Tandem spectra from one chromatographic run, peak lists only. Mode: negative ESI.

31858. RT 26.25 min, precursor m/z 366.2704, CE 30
[61.9883]=19.69
[119.9471]=51.86
[121.0293]=100.00
[128.1363]=12.63
[203.0332]=48.88
[223.2522]=11.82
[269.7025]=14.17
[284.2685]=47.75

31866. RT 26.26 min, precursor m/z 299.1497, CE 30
[59.0139]=100.00
[61.9879]=33.71
[113.0597]=44.76
[129.9452]=40.29
[147.0058]=35.05
[217.0039]=94.74
[299.1517]=66.41

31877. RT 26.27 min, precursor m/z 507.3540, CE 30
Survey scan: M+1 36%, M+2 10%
[59.0140]=100.00
[121.0297]=49.00
[145.8991]=44.65
[215.8958]=46.48
[298.8729]=46.39

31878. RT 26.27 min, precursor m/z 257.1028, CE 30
[87.0089]=100.00

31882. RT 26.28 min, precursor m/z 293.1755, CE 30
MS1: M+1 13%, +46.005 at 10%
[193.1599]=100.00
[208.0733]=35.06
[211.9728]=26.64
[221.8326]=23.72
[249.1863]=48.68
[293.1777]=60.94

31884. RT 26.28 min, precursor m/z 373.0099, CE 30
[59.0138]=65.58
[61.9884]=39.26
[127.0013]=100.00
[141.0172]=56.98

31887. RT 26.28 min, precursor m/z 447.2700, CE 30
[69.0569]=28.54
[118.9698]=54.30
[119.9475]=55.81
[141.0177]=64.50
[250.1348]=27.03
[283.2645]=100.00
[286.2610]=33.11
[365.2664]=73.54

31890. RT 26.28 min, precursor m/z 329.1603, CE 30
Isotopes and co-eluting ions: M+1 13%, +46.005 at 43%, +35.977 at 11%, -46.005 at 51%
[59.0137]=88.13
[60.6290]=66.02
[62.6578]=71.53
[66.4424]=100.00
[137.5782]=66.26
[329.1651]=70.31

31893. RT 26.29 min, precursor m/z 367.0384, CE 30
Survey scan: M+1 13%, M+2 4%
[59.0136]=7.85
[68.9203]=6.20
[121.0294]=100.00
[141.0171]=12.19
[203.0324]=47.92
[308.9717]=6.29

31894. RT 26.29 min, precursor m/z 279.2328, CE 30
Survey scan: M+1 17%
[120.0200]=9.44
[279.2321]=100.00

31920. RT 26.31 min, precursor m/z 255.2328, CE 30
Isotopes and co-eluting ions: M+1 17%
[173.0455]=2.68
[255.2328]=100.00

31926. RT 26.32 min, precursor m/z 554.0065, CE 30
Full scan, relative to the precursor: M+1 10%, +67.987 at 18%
[61.9884]=12.43
[143.9915]=100.00
[394.7105]=8.45
[429.7961]=7.49

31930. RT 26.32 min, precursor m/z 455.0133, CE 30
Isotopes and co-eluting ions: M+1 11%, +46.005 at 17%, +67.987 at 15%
[59.0138]=27.17
[127.0010]=100.00
[135.8740]=11.15
[141.0169]=95.80

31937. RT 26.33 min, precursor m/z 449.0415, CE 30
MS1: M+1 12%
[87.0085]=14.59
[121.0294]=75.73
[141.0170]=38.67
[141.8777]=9.11
[203.0325]=100.00

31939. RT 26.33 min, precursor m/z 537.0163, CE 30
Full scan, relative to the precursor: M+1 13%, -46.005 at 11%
[100.9335]=13.34
[127.0012]=80.08
[141.0166]=100.00
[223.0215]=11.22
[254.8165]=9.25

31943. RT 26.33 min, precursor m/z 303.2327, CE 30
[59.0138]=100.00
[87.0088]=36.47
[110.1112]=28.61
[116.8936]=28.56
[118.0320]=28.32
[129.9443]=35.06
[215.9062]=28.74
[303.2306]=84.08

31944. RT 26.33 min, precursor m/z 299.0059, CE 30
[59.0138]=64.99
[87.0086]=16.91
[217.0024]=100.00

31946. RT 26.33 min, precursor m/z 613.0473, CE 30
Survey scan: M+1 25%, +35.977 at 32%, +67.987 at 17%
[100.9339]=16.20
[104.0323]=14.01
[121.0298]=33.59
[141.0172]=33.86
[158.9767]=11.65
[203.0334]=100.00

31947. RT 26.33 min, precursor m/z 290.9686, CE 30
[59.0138]=32.28
[61.9883]=25.17
[127.0011]=100.00
[141.0165]=32.45

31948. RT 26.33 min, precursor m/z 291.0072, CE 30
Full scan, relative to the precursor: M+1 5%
[59.0139]=100.00
[61.9884]=45.21
[77.0464]=43.58
[153.0515]=44.12

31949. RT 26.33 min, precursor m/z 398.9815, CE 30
[59.0138]=93.85
[127.8912]=14.78
[141.0171]=56.93
[234.9763]=100.00
[235.9743]=18.54
[309.9099]=17.74

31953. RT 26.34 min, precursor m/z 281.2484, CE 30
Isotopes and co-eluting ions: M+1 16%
[84.1113]=1.55
[116.9725]=7.07
[265.8035]=1.35
[281.2486]=100.00

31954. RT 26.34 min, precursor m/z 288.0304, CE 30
[59.0138]=100.00
[185.9629]=4.14
[203.9727]=10.72
[227.9728]=14.98
[228.9816]=4.48

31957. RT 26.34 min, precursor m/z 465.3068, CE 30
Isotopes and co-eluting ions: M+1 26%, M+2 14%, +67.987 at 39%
[53.3223]=21.67
[59.0138]=100.00
[87.0082]=28.71
[174.5257]=21.20
[179.1186]=21.75

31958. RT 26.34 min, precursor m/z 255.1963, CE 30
[57.0342]=20.77
[84.0062]=19.44
[173.0447]=91.56
[255.1987]=100.00

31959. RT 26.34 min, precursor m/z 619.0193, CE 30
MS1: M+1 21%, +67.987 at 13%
[100.9346]=13.57
[127.0012]=40.01
[141.0168]=100.00
[158.9762]=17.63
[171.8393]=8.34
[209.0047]=15.14
[223.0208]=10.89
[309.8793]=9.99

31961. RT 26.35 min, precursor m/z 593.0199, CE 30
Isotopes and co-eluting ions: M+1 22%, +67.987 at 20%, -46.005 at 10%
[100.9336]=18.09
[141.0170]=100.00
[158.9760]=9.22
[183.0045]=53.91
[223.0204]=13.78
[238.9366]=8.14
[265.0083]=63.13
[347.0130]=20.85

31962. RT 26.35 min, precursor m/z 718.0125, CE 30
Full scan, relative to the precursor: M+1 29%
[86.9642]=14.50
[100.9341]=20.81
[141.0173]=28.08
[143.9913]=100.00
[225.9947]=36.87
[412.7321]=15.84
[669.1299]=18.24

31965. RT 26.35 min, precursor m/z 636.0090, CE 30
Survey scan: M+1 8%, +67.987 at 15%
[74.9508]=9.80
[95.0391]=8.83
[100.9337]=10.22
[143.9913]=100.00
[158.9769]=11.45
[225.9946]=15.88
[237.0325]=10.00

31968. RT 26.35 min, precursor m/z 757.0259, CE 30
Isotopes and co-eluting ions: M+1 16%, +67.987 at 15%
[100.9336]=8.56
[121.1438]=7.44
[141.0165]=82.71
[183.0048]=54.35
[186.1343]=6.34
[206.9899]=6.35
[223.0201]=15.33
[265.0081]=100.00
[347.0113]=79.64
[410.3882]=7.19
[588.5880]=7.59
[607.0942]=6.99

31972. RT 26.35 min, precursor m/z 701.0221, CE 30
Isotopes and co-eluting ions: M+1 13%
[100.9336]=11.61
[127.0009]=52.44
[127.0546]=11.30
[141.0167]=100.00
[161.8183]=10.33
[223.0218]=15.04
[305.0231]=11.84
[308.8939]=9.75
[699.0535]=11.46

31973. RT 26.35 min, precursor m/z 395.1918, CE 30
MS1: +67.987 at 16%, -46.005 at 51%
[81.0037]=70.41
[112.0846]=79.74
[148.9524]=100.00
[207.9189]=68.21
[236.0816]=63.67

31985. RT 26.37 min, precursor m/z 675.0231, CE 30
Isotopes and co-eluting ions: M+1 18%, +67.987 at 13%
[100.9337]=7.35
[101.0020]=6.88
[114.9256]=5.18
[141.0168]=100.00
[183.0049]=57.86
[223.0195]=16.03
[228.2357]=4.60
[265.0086]=74.37
[347.0109]=56.30

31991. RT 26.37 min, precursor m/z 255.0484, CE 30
[94.9055]=28.14
[129.0571]=24.08
[173.0453]=100.00
[212.9244]=21.78

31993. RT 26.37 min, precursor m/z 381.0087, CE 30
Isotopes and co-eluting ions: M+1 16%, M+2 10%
[59.0139]=10.44
[129.9197]=11.36
[217.0026]=100.00
[283.8214]=11.77

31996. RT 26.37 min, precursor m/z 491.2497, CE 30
[59.0140]=100.00
[87.0097]=54.10
[99.0453]=63.87
[113.0602]=62.06
[154.1064]=54.79
[208.8581]=55.76
[254.2743]=54.39

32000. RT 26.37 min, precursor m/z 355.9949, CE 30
[51.9175]=90.67
[56.3038]=90.87
[72.6395]=94.24
[166.1815]=100.00
[200.0414]=95.61
[214.6846]=91.99

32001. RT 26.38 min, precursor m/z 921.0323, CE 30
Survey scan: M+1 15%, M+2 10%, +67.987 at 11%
[111.0466]=12.20
[141.0175]=36.99
[183.0050]=19.42
[243.0065]=10.82
[265.0082]=52.69
[347.0113]=100.00
[429.0162]=17.03
[486.9129]=11.14
[684.6584]=11.86

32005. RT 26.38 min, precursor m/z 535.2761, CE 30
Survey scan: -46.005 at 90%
[87.0087]=57.08
[100.9340]=100.00
[113.0800]=59.08
[195.7679]=52.88

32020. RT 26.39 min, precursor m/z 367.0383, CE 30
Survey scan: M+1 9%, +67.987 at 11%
[54.4162]=21.58
[68.6981]=21.46
[77.3569]=19.86
[121.0292]=100.00
[203.0329]=30.81

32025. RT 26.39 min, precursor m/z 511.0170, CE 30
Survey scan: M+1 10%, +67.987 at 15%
[61.9884]=10.76
[141.0170]=100.00
[183.0050]=48.12
[223.0195]=8.84
[265.0089]=25.39

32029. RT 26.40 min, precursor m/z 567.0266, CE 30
[61.9885]=20.39
[66.8914]=13.21
[75.0088]=14.49
[100.9333]=17.30
[141.0163]=100.00
[157.0123]=58.50
[158.9756]=17.63
[197.9957]=12.78
[459.2089]=14.81

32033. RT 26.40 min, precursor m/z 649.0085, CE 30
[97.9075]=29.88
[100.9338]=93.46
[141.0171]=100.00
[157.0117]=54.25
[158.9764]=77.54
[223.0182]=38.75
[259.9700]=33.54
[568.4659]=35.74

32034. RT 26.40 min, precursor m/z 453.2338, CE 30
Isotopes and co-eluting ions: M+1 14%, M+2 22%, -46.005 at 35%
[50.7475]=92.14
[61.9884]=100.00
[64.5181]=69.73
[75.1890]=71.78
[78.6058]=66.50
[116.2930]=79.44
[148.2231]=81.40
[165.4947]=79.59
[210.5173]=73.39
[233.4617]=88.53
[240.0512]=77.93

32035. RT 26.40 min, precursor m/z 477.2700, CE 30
[59.0138]=100.00
[60.0708]=28.76
[113.0606]=38.50
[180.8359]=31.91
[258.3243]=29.93
[403.9525]=31.86

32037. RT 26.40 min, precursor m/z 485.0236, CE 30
[63.0622]=15.75
[75.8793]=14.99
[88.9062]=15.66
[141.0171]=100.00
[157.0124]=69.29
[182.9436]=18.10
[193.2115]=15.58
[215.8080]=16.48
[358.6553]=17.77

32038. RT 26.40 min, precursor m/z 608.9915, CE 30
[100.9339]=73.97
[141.0172]=100.00
[158.9749]=52.78
[183.0045]=30.62
[226.1273]=33.01
[265.0090]=57.71
[305.1557]=30.20
[398.7990]=32.52
[457.0663]=28.32
[500.4573]=31.79

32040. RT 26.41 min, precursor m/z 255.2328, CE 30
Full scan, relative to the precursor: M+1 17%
[87.0086]=0.61
[154.9474]=0.65
[172.9578]=1.25
[173.0453]=1.44
[255.2327]=100.00

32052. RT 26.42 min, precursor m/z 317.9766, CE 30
[59.0138]=100.00
[87.0094]=46.41
[99.0454]=66.89
[192.1051]=42.38
[240.1594]=45.73

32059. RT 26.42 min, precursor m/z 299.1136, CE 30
[59.0138]=100.00
[76.9594]=27.08
[217.0036]=69.63
[265.0833]=22.16

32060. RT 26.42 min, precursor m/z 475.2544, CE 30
[59.0135]=98.83
[98.8764]=65.04
[100.9331]=100.00
[122.1261]=68.65
[248.9824]=84.03
[431.8245]=75.44

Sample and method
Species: Caenorhabditis elegans
Instrument: Thermo Orbitrap ID-X Tribrid
Medium: NGM plates with OP50, 51 mM NaCl
Method: negative mode lipidomics, C18
Time: day 1 adult
Genotype: wild type
Material: whole worms (day 1 adults)
This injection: sample source: C.Elegans tissue
Study: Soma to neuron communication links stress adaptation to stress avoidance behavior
